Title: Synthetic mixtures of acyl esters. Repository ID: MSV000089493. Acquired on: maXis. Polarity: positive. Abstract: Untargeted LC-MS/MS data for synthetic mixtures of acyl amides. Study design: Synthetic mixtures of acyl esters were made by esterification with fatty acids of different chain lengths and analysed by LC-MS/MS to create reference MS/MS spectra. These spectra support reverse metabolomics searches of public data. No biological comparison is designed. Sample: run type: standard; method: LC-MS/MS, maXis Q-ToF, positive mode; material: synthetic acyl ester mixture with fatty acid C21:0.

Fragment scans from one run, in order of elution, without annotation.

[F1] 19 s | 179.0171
146.0076:5;147.0052:7;156.9762:8;159.0061:100;161.0046:5;168.9570:5;174.9820:19

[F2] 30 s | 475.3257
249.1575:13;250.1587:2;279.0644:1;300.1502:1;475.3257:100

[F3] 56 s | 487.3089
145.0991:4;147.1175:2;159.1167:5;173.1328:4;185.1335:2;199.1481:4;201.1615:4;209.1340:3;213.1652:10;227.1438:3;227.1811:3;241.1950:2;242.2029:3;245.1521:9;247.1672:4;248.1779:2;254.2050:3;261.1869:5;273.1848:4;319.2431:4;337.2543:4;355.2624:100;356.2675:26;357.2686:2;373.2737:9;374.2801:4

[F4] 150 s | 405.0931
152.0620:4;153.0706:11;215.0242:3;228.0945:4;233.0360:12;251.0458:10;252.0485:2;327.0788:100;328.0831:19;329.0849:3

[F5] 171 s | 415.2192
152.0611:5;223.0974:5;229.0392:5;247.0488:6;260.1244:5;319.1960:8;337.2060:44;338.2093:10;341.0935:100;355.2140:25

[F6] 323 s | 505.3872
219.2099:5;321.2401:57;322.2462:15;502.3870:7;503.3280:6;503.4110:8;505.3867:100

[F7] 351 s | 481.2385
155.0666:4;177.0892:4;181.0804:4;195.1007:5;219.0979:4;237.1104:8;293.1683:6;437.3201:6;479.2660:8;479.3725:100

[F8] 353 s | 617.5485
164.0823:9;197.0792:9;207.0937:8;237.1088:8;239.0868:7;247.1282:15;255.1217:8;265.2551:7;289.9380:8;303.2259:6;311.1466:7;311.9616:8;317.2055:7;331.9554:15;351.9526:7;393.9701:38;413.9746:19;415.9702:16;455.9899:13;475.9919:18;477.9865:25;539.9390:9;540.0057:89;558.0172:29;559.4800:7;615.4752:12;617.5478:100

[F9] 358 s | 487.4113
183.0613:19;209.0784:30;255.1189:23;487.4093:100

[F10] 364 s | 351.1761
156.1394:49;193.0890:38;198.1867:31;223.0929:31;261.1516:34;291.1228:37;292.3025:41;310.3109:100;311.3175:39;349.1546:41

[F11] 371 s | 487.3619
209.0782:5;485.3483:5;487.3627:100

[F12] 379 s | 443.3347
177.0862:4;195.0956:4;197.0783:4;284.2982:4;441.2087:5;441.2908:6;441.3193:6;443.3350:100
